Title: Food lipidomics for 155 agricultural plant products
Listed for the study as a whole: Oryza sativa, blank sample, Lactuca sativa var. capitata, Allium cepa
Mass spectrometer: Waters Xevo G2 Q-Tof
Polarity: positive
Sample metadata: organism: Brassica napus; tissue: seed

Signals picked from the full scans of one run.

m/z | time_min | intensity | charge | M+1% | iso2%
135.0951 | 1.76 | 3.6e2 | - | - | -
261.2379 | 1.76 | 8.5e2 | - | - | -
279.2279 | 1.76 | 6.8e2 | - | - | -
297.2427 | 1.77 | 8.2e2 | - | - | -
151.0968 | 1.77 | 6.0e2 | - | - | -
121.1233 | 1.77 | 5.0e2 | - | - | -
105.9554 | 1.77 | 4.2e2 | - | - | -
179.0646 | 1.77 | 3.7e2 | - | - | -
139.0503 | 1.77 | 3.6e2 | - | - | -
328.2714 | 1.78 | 3.5e2 | - | - | -
496.3370 | 1.78 | 3.4e2 | - | - | -
163.1306 | 1.79 | 6.4e2 | - | - | -
275.2565 | 1.79 | 4.6e2 | - | - | -
151.0924 | 1.79 | 4.5e2 | - | - | -
703.5363 | 1.79 | 4.0e2 | - | - | -
556.4409 | 1.79 | 3.4e2 | - | - | -
171.1299 | 1.79 | 7.0e2 | - | - | -
179.0719 | 1.79 | 3.3e2 | - | - | -
103.9527 | 1.80 | 1.0e3 | - | - | -
139.0424 | 1.80 | 5.0e2 | - | - | -
512.4187 | 1.80 | 4.8e2 | - | - | -
251.1819 | 1.81 | 9.3e2 | - | - | -
346.2764 | 1.81 | 4.0e2 | - | - | -
279.1594 | 1.81 | 8.8e2 | - | - | -
103.9570 | 1.81 | 7.2e2 | - | - | -
267.1460 | 1.81 | 4.4e2 | - | - | -
156.1137 | 1.81 | 4.2e2 | - | - | -
129.1018 | 1.82 | 8.9e2 | - | - | -
207.1591 | 1.82 | 5.7e2 | - | - | -
570.4471 | 1.82 | 4.2e2 | - | - | -
297.2457 | 1.82 | 4.0e2 | - | - | -
209.9896 | 1.82 | 3.4e2 | - | - | -
391.2801 | 1.83 | 6.6e2 | - | - | -
198.1570 | 1.83 | 3.7e2 | - | - | -
327.2446 | 1.83 | 3.5e2 | - | - | -
258.1169 | 1.83 | 3.4e2 | - | - | -
103.1122 | 1.83 | 3.4e2 | - | - | -
111.0909 | 1.84 | 3.9e2 | - | - | -
545.3439 | 1.84 | 5.9e2 | - | - | -
509.2745 | 1.84 | 4.2e2 | - | - | -
546.3429 | 1.84 | 3.6e2 | - | - | -
487.2961 | 1.85 | 1.8e3 | 1 | 49 | -
506.3283 | 1.85 | 9.7e2 | - | - | -
546.3618 | 1.85 | 5.8e2 | - | - | -
245.0055 | 1.85 | 3.5e2 | - | - | -
702.5321 | 1.85 | 3.4e2 | - | - | -
205.0825 | 1.86 | 6.6e2 | - | - | -
315.2677 | 1.86 | 4.7e2 | - | - | -
526.4196 | 1.86 | 4.2e2 | - | - | -
145.9833 | 1.87 | 5.1e2 | - | - | -
293.1776 | 1.87 | 4.2e2 | - | - | -
121.1218 | 1.87 | 4.1e2 | - | - | -
468.3776 | 1.87 | 4.1e2 | - | - | -
188.1324 | 1.87 | 3.7e2 | - | - | -
305.2450 | 1.88 | 8.5e2 | - | - | -
405.2568 | 1.88 | 6.2e2 | - | - | -
151.0993 | 1.88 | 4.5e2 | - | - | -
289.2732 | 1.88 | 4.1e2 | - | - | -
269.2441 | 1.88 | 4.0e2 | - | - | -
172.1328 | 1.88 | 1.8e3 | - | - | -
279.1538 | 1.88 | 5.9e2 | - | - | -
388.3138 | 1.88 | 3.8e2 | - | - | -
179.0710 | 1.88 | 3.4e2 | - | - | -
125.9309 | 1.88 | 3.3e2 | - | - | -
228.1955 | 1.88 | 1.1e3 | 1 | 25 | -
153.0909 | 1.88 | 4.7e2 | - | - | -
255.2310 | 1.88 | 3.5e2 | - | - | -
185.1175 | 1.88 | 3.5e2 | - | - | -
135.0798 | 1.89 | 6.4e2 | - | - | -
139.0515 | 1.89 | 3.4e2 | - | - | -
139.0542 | 1.89 | 3.9e2 | - | - | -
614.4839 | 1.89 | 3.3e2 | - | - | -
155.1084 | 1.90 | 4.9e2 | - | - | -
105.9480 | 1.90 | 4.4e2 | - | - | -
251.1858 | 1.90 | 9.0e2 | - | - | -
259.1894 | 1.90 | 3.4e2 | - | - | -
193.1458 | 1.91 | 5.2e2 | - | - | -
187.1269 | 1.91 | 3.4e2 | - | - | -
129.1049 | 1.91 | 1.2e3 | - | - | -
523.3586 | 1.91 | 6.5e2 | - | - | -
283.2700 | 1.91 | 5.3e2 | - | - | -
147.9831 | 1.92 | 4.5e2 | - | - | -
166.9550 | 1.92 | 3.3e2 | - | - | -
279.1584 | 1.92 | 1.2e3 | - | - | -
391.2860 | 1.92 | 9.1e2 | - | - | -
199.1655 | 1.93 | 1.1e3 | - | - | -
156.1124 | 1.93 | 6.4e2 | - | - | -
145.9847 | 1.94 | 3.8e2 | - | - | -
127.1125 | 1.95 | 5.3e2 | - | - | -
433.3012 | 1.95 | 5.2e2 | - | - | -
504.3126 | 1.95 | 4.7e2 | - | - | -
107.0713 | 1.95 | 3.3e2 | - | - | -
258.1131 | 1.96 | 4.1e2 | - | - | -
424.3533 | 1.96 | 3.8e2 | - | - | -
287.2252 | 1.96 | 3.4e2 | - | - | -
103.9550 | 1.96 | 8.1e2 | - | - | -
121.1239 | 1.96 | 3.9e2 | - | - | -
114.0954 | 1.96 | 3.8e2 | - | - | -
193.1434 | 1.97 | 7.2e2 | - | - | -
275.2566 | 1.97 | 6.9e2 | - | - | -
336.3053 | 1.97 | 3.3e2 | - | - | -
182.1880 | 1.97 | 3.3e2 | - | - | -
205.0857 | 1.97 | 3.3e2 | - | - | -
319.2831 | 1.97 | 5.0e2 | - | - | -
117.0906 | 1.97 | 4.4e2 | - | - | -
195.1199 | 1.97 | 3.6e2 | - | - | -
185.1209 | 1.97 | 3.4e2 | - | - | -
526.4296 | 1.98 | 4.0e2 | - | - | -
207.1547 | 1.98 | 3.8e2 | - | - | -
139.0433 | 1.99 | 6.9e2 | - | - | -
482.4008 | 1.99 | 4.6e2 | - | - | -
111.1195 | 1.99 | 3.5e2 | - | - | -
190.9577 | 2.00 | 1.9e3 | - | - | -
275.2538 | 2.00 | 1.1e3 | - | - | -
391.2722 | 2.00 | 8.1e2 | - | - | -
544.3395 | 2.00 | 5.9e2 | - | - | -
269.2471 | 2.00 | 5.1e2 | - | - | -
199.1632 | 2.00 | 5.0e2 | - | - | -
179.0677 | 2.00 | 4.3e2 | - | - | -
256.2629 | 2.00 | 4.2e2 | - | - | -
328.2814 | 2.00 | 3.6e2 | - | - | -
297.2414 | 2.01 | 4.5e2 | - | - | -
172.1289 | 2.01 | 4.2e2 | - | - | -
267.1487 | 2.01 | 4.1e2 | - | - | -
228.1949 | 2.02 | 1.2e3 | - | - | -
226.1782 | 2.02 | 3.9e2 | - | - | -
275.2575 | 2.03 | 1.9e3 | 1 | 13 | -
299.2540 | 2.03 | 5.7e2 | - | - | -
114.0928 | 2.04 | 7.4e2 | - | - | -
237.1844 | 2.04 | 5.8e2 | - | - | -
462.3895 | 2.04 | 5.5e2 | - | - | -
207.1585 | 2.04 | 5.4e2 | - | - | -
119.0924 | 2.04 | 3.8e2 | - | - | -
504.3224 | 2.04 | 4.4e2 | - | - | -
420.3279 | 2.04 | 4.3e2 | - | - | -
445.3660 | 2.05 | 1.9e3 | - | - | -
446.3619 | 2.05 | 1.2e3 | - | - | -
287.2178 | 2.05 | 4.4e2 | - | - | -
139.0415 | 2.05 | 4.0e2 | - | - | -
149.0231 | 2.06 | 1.0e3 | - | - | -
179.0716 | 2.06 | 7.2e2 | - | - | -
299.2641 | 2.06 | 5.6e2 | - | - | -
156.1135 | 2.06 | 5.1e2 | - | - | -
392.2849 | 2.06 | 4.4e2 | - | - | -
309.2212 | 2.06 | 4.0e2 | - | - | -
482.4067 | 2.06 | 3.9e2 | - | - | -
275.2534 | 2.06 | 9.1e2 | - | - | -
121.1259 | 2.06 | 8.4e2 | - | - | -
130.0511 | 2.07 | 4.1e2 | - | - | -
256.2635 | 2.07 | 3.4e2 | - | - | -
199.1720 | 2.07 | 1.0e3 | - | - | -
228.1913 | 2.07 | 9.2e2 | - | - | -
480.2995 | 2.07 | 6.9e2 | - | - | -
198.1587 | 2.07 | 4.9e2 | - | - | -
279.1558 | 2.08 | 8.3e2 | - | - | -
394.3422 | 2.08 | 5.4e2 | - | - | -
142.9359 | 2.08 | 3.5e2 | - | - | -
195.1233 | 2.09 | 5.4e2 | - | - | -
121.1205 | 2.09 | 7.8e2 | - | - | -
289.2717 | 2.09 | 7.4e2 | - | - | -
189.9596 | 2.09 | 5.4e2 | - | - | -
405.2484 | 2.09 | 3.7e2 | - | - | -
237.1745 | 2.09 | 3.7e2 | - | - | -
139.0457 | 2.10 | 5.2e2 | - | - | -
151.0974 | 2.10 | 5.0e2 | - | - | -
199.1667 | 2.10 | 4.9e2 | - | - | -
285.2397 | 2.10 | 4.1e2 | - | - | -
465.3351 | 2.10 | 4.8e2 | - | - | -
450.3171 | 2.10 | 3.7e2 | - | - | -
326.9981 | 2.10 | 3.5e2 | - | - | -
405.2691 | 2.10 | 3.5e2 | - | - | -
163.1344 | 2.11 | 4.6e2 | - | - | -
418.2284 | 2.11 | 4.1e2 | - | - | -
624.3955 | 2.11 | 4.1e2 | - | - | -
312.3608 | 2.11 | 4.7e2 | - | - | -
309.2208 | 2.12 | 3.5e2 | - | - | -
119.0919 | 2.12 | 3.5e2 | - | - | -
336.3221 | 2.13 | 1.3e3 | - | - | -
279.1610 | 2.13 | 8.4e2 | - | - | -
283.2638 | 2.13 | 6.9e2 | - | - | -
163.1332 | 2.13 | 4.6e2 | - | - | -
293.1825 | 2.13 | 3.9e2 | - | - | -
145.9840 | 2.14 | 7.1e2 | - | - | -
255.2300 | 2.14 | 3.8e2 | - | - | -
283.2567 | 2.14 | 3.5e2 | - | - | -
688.2812 | 2.15 | 5.5e2 | - | - | -
275.2569 | 2.16 | 3.9e2 | - | - | -
686.3271 | 2.17 | 1.5e3 | 1 | 39 | -
567.2455 | 2.17 | 1.2e3 | - | - | -
693.2348 | 2.17 | 9.4e2 | - | - | -
119.0884 | 2.17 | 5.4e2 | - | - | -
114.0890 | 2.17 | 4.5e2 | - | - | -
207.1638 | 2.17 | 3.6e2 | - | - | -
674.2802 | 2.17 | 3.4e2 | - | - | -
184.0733 | 2.18 | 1.0e3 | - | - | -
630.3466 | 2.18 | 4.8e2 | - | - | -
656.2690 | 2.18 | 4.0e2 | - | - | -
702.2893 | 2.18 | 4.0e2 | - | - | -
691.2501 | 2.18 | 1.8e3 | - | - | -
352.3221 | 2.18 | 1.1e3 | - | - | -
748.2269 | 2.18 | 3.7e2 | - | - | -
251.1843 | 2.19 | 1.3e3 | - | - | -
1060.6682 | 2.19 | 5.7e2 | - | - | -
346.2800 | 2.19 | 3.4e2 | - | - | -
226.1800 | 2.19 | 3.3e2 | - | - | -
151.0940 | 2.20 | 5.5e2 | - | - | -
139.0450 | 2.20 | 4.7e2 | - | - | -
103.1133 | 2.20 | 3.7e2 | - | - | -
267.1411 | 2.21 | 3.8e2 | - | - | -
325.2774 | 2.23 | 4.7e2 | - | - | -
433.2948 | 2.23 | 4.5e2 | - | - | -
475.2918 | 2.23 | 4.3e2 | - | - | -
111.0907 | 2.25 | 3.9e2 | - | - | -
285.2252 | 2.25 | 8.0e2 | - | - | -
279.1581 | 2.25 | 7.0e2 | - | - | -
289.2748 | 2.25 | 6.2e2 | - | - | -
205.0775 | 2.25 | 4.3e2 | - | - | -
392.2854 | 2.26 | 5.3e2 | - | - | -
405.2699 | 2.27 | 3.4e2 | - | - | -
199.1692 | 2.27 | 7.8e2 | - | - | -
445.3693 | 2.27 | 7.2e2 | - | - | -
335.2249 | 2.27 | 4.2e2 | - | - | -
135.1006 | 2.27 | 4.0e2 | - | - | -
293.1755 | 2.27 | 3.5e2 | - | - | -
190.9604 | 2.28 | 1.5e3 | - | - | -
179.0716 | 2.28 | 7.9e2 | - | - | -
445.3615 | 2.28 | 3.9e2 | - | - | -
333.3019 | 2.28 | 3.8e2 | - | - | -
311.1589 | 2.28 | 3.7e2 | - | - | -
313.2695 | 2.28 | 3.3e2 | - | - | -
139.0417 | 2.28 | 5.6e2 | - | - | -
392.2716 | 2.28 | 4.5e2 | - | - | -
389.2583 | 2.28 | 3.3e2 | - | - | -
391.2788 | 2.29 | 1.0e3 | - | - | -
283.2658 | 2.29 | 6.3e2 | - | - | -
405.2565 | 2.29 | 4.3e2 | - | - | -
119.0857 | 2.29 | 4.3e2 | - | - | -
107.0718 | 2.29 | 3.4e2 | - | - | -
420.3231 | 2.29 | 1.3e3 | - | - | -
193.1446 | 2.29 | 6.1e2 | - | - | -
315.2536 | 2.29 | 3.7e2 | - | - | -
391.2846 | 2.30 | 1.0e3 | - | - | -
156.1077 | 2.30 | 4.0e2 | - | - | -
129.1031 | 2.30 | 1.1e3 | - | - | -
105.9554 | 2.30 | 5.8e2 | - | - | -
114.0929 | 2.30 | 5.3e2 | - | - | -
446.3394 | 2.30 | 3.5e2 | - | - | -
195.1215 | 2.31 | 4.5e2 | - | - | -
139.0517 | 2.31 | 4.2e2 | - | - | -
171.1329 | 2.31 | 4.0e2 | - | - | -
111.0938 | 2.31 | 3.7e2 | - | - | -
405.2635 | 2.31 | 3.7e2 | - | - | -
355.2769 | 2.31 | 6.8e2 | - | - | -
305.2447 | 2.32 | 4.4e2 | - | - | -
130.0517 | 2.32 | 3.6e2 | - | - | -
300.2892 | 2.32 | 4.1e2 | - | - | -
377.2607 | 2.32 | 6.0e2 | - | - | -
185.1183 | 2.32 | 4.6e2 | - | - | -
524.3975 | 2.32 | 3.7e2 | - | - | -
355.2844 | 2.33 | 9.8e2 | - | - | -
139.0448 | 2.33 | 5.9e2 | - | - | -
263.2384 | 2.33 | 6.3e2 | - | - | -
255.2322 | 2.33 | 4.5e2 | - | - | -
102.0941 | 2.33 | 4.1e2 | - | - | -
283.2618 | 2.34 | 9.6e2 | - | - | -
504.3284 | 2.34 | 3.8e2 | - | - | -
350.3201 | 2.34 | 3.7e2 | - | - | -
149.0195 | 2.34 | 8.3e2 | - | - | -
337.2791 | 2.34 | 4.1e2 | - | - | -
433.2918 | 2.34 | 4.1e2 | - | - | -
179.0721 | 2.35 | 6.4e2 | - | - | -
315.2461 | 2.35 | 5.4e2 | - | - | -
377.2629 | 2.35 | 5.3e2 | - | - | -
313.2745 | 2.35 | 3.8e2 | - | - | -
327.0742 | 2.35 | 3.6e2 | - | - | -
567.3789 | 2.36 | 6.4e2 | - | - | -
299.2608 | 2.36 | 4.3e2 | - | - | -
127.1135 | 2.36 | 4.0e2 | - | - | -
418.2422 | 2.36 | 4.0e2 | - | - | -
446.3461 | 2.37 | 4.0e2 | - | - | -
199.1660 | 2.37 | 3.8e2 | - | - | -
267.1409 | 2.37 | 3.3e2 | - | - | -
121.1203 | 2.37 | 6.0e2 | - | - | -
305.2538 | 2.37 | 5.3e2 | - | - | -
195.1255 | 2.37 | 4.6e2 | - | - | -
419.3172 | 2.37 | 4.3e2 | - | - | -
107.0712 | 2.37 | 4.2e2 | - | - | -
524.3798 | 2.38 | 4.5e2 | - | - | -
187.1268 | 2.38 | 3.7e2 | - | - | -
135.1021 | 2.38 | 4.2e2 | - | - | -
207.1592 | 2.38 | 3.6e2 | - | - | -
580.3975 | 2.38 | 1.0e3 | - | - | -
351.2462 | 2.38 | 3.3e2 | - | - | -
139.0530 | 2.38 | 3.3e2 | - | - | -
405.2593 | 2.39 | 4.9e2 | - | - | -
141.1268 | 2.39 | 4.4e2 | - | - | -
226.1776 | 2.39 | 4.7e2 | - | - | -
164.9568 | 2.39 | 4.5e2 | - | - | -
199.1770 | 2.39 | 4.4e2 | - | - | -
193.1455 | 2.39 | 4.0e2 | - | - | -
524.4093 | 2.39 | 3.9e2 | - | - | -
329.2621 | 2.39 | 3.6e2 | - | - | -
163.1353 | 2.40 | 4.9e2 | - | - | -
179.0681 | 2.40 | 3.3e2 | - | - | -
127.1165 | 2.40 | 3.3e2 | - | - | -
151.0962 | 2.40 | 9.5e2 | - | - | -
524.3706 | 2.40 | 6.0e2 | - | - | -
279.1610 | 2.41 | 9.9e2 | - | - | -
267.1436 | 2.41 | 5.8e2 | - | - | -
281.2524 | 2.41 | 3.8e2 | - | - | -
335.2230 | 2.41 | 3.7e2 | - | - | -
283.2656 | 2.41 | 8.2e2 | - | - | -
433.2862 | 2.41 | 4.8e2 | - | - | -
391.2783 | 2.41 | 1.0e3 | - | - | -
199.1683 | 2.41 | 6.3e2 | - | - | -
346.2803 | 2.42 | 7.0e2 | - | - | -
251.1819 | 2.42 | 1.3e3 | - | - | -
244.1872 | 2.42 | 4.3e2 | - | - | -
284.2632 | 2.42 | 3.7e2 | - | - | -
251.1920 | 2.43 | 5.2e2 | - | - | -
287.2241 | 2.43 | 5.2e2 | - | - | -
195.1227 | 2.43 | 4.9e2 | - | - | -
387.1181 | 2.43 | 3.3e2 | - | - | -
296.2620 | 2.43 | 5.2e2 | - | - | -
228.1957 | 2.44 | 1.2e3 | - | - | -
199.1651 | 2.44 | 6.6e2 | - | - | -
296.2583 | 2.44 | 6.1e2 | - | - | -
145.9871 | 2.44 | 3.6e2 | - | - | -
293.1836 | 2.44 | 7.4e2 | - | - | -
430.3578 | 2.44 | 3.9e2 | - | - | -
198.1639 | 2.44 | 3.6e2 | - | - | -
385.1294 | 2.45 | 7.2e2 | - | - | -
329.2674 | 2.45 | 3.9e2 | - | - | -
283.2618 | 2.45 | 7.5e2 | - | - | -
309.2295 | 2.45 | 4.6e2 | - | - | -
271.2776 | 2.45 | 8.6e2 | - | - | -
282.2774 | 2.45 | 3.9e2 | - | - | -
207.1614 | 2.46 | 3.2e2 | - | - | -
190.9602 | 2.46 | 1.7e3 | - | - | -
141.1268 | 2.46 | 4.2e2 | - | - | -
420.3264 | 2.46 | 3.8e2 | - | - | -
433.2999 | 2.46 | 3.7e2 | - | - | -
173.0813 | 2.46 | 3.5e2 | - | - | -
556.3962 | 2.46 | 3.3e2 | - | - | -
305.2412 | 2.47 | 7.5e2 | - | - | -
121.1242 | 2.47 | 6.8e2 | - | - | -
346.2755 | 2.47 | 5.5e2 | - | - | -
275.2562 | 2.47 | 4.0e2 | - | - | -
566.3567 | 2.48 | 4.9e2 | - | - | -
293.1789 | 2.48 | 4.8e2 | - | - | -
392.2861 | 2.48 | 4.4e2 | - | - | -
550.3848 | 2.48 | 1.3e3 | 1 | 41 | -
103.9554 | 2.48 | 5.5e2 | - | - | -
237.1782 | 2.48 | 4.4e2 | - | - | -
114.0929 | 2.48 | 4.1e2 | - | - | -
228.1986 | 2.48 | 1.1e3 | - | - | -
336.3261 | 2.48 | 5.1e2 | - | - | -
103.1147 | 2.48 | 3.6e2 | - | - | -
139.0526 | 2.49 | 3.6e2 | - | - | -
103.9573 | 2.49 | 8.9e2 | - | - | -
313.2674 | 2.50 | 5.8e2 | - | - | -
556.3696 | 2.50 | 4.6e2 | - | - | -
327.0733 | 2.50 | 3.6e2 | - | - | -
251.1864 | 2.50 | 1.1e3 | - | - | -
199.1739 | 2.50 | 4.2e2 | - | - | -
354.3366 | 2.51 | 1.1e3 | - | - | -
303.2899 | 2.51 | 3.9e2 | - | - | -
121.1209 | 2.51 | 3.9e2 | - | - | -
129.1008 | 2.51 | 6.9e2 | - | - | -
151.0989 | 2.51 | 7.2e2 | - | - | -
127.1127 | 2.51 | 6.0e2 | - | - | -
117.0904 | 2.52 | 3.3e2 | - | - | -
283.2603 | 2.52 | 8.8e2 | - | - | -
195.1225 | 2.52 | 5.9e2 | - | - | -
141.1291 | 2.52 | 3.2e2 | - | - | -
193.1472 | 2.53 | 6.2e2 | - | - | -
419.3121 | 2.53 | 4.4e2 | - | - | -
199.1689 | 2.53 | 5.4e2 | - | - | -
198.1660 | 2.53 | 4.4e2 | - | - | -
111.1163 | 2.53 | 3.4e2 | - | - | -
353.2707 | 2.54 | 4.8e2 | - | - | -
199.1622 | 2.54 | 4.1e2 | - | - | -
460.3593 | 2.54 | 4.0e2 | - | - | -
566.3732 | 2.54 | 8.6e2 | - | - | -
346.2890 | 2.54 | 5.5e2 | - | - | -
179.0713 | 2.54 | 5.1e2 | - | - | -
303.2767 | 2.54 | 4.4e2 | - | - | -
107.0702 | 2.54 | 4.3e2 | - | - | -
405.2672 | 2.54 | 3.4e2 | - | - | -
251.1756 | 2.55 | 8.6e2 | - | - | -
156.1124 | 2.55 | 3.5e2 | - | - | -
483.3758 | 2.55 | 5.4e2 | - | - | -
237.1699 | 2.55 | 4.3e2 | - | - | -
674.4670 | 2.56 | 1.2e3 | 1 | 35 | -
166.9591 | 2.56 | 6.0e2 | - | - | -
182.1946 | 2.56 | 4.8e2 | - | - | -
279.1527 | 2.56 | 4.7e2 | - | - | -
139.0428 | 2.56 | 4.5e2 | - | - | -
420.3261 | 2.56 | 3.5e2 | - | - | -
271.2746 | 2.56 | 1.9e3 | - | - | -
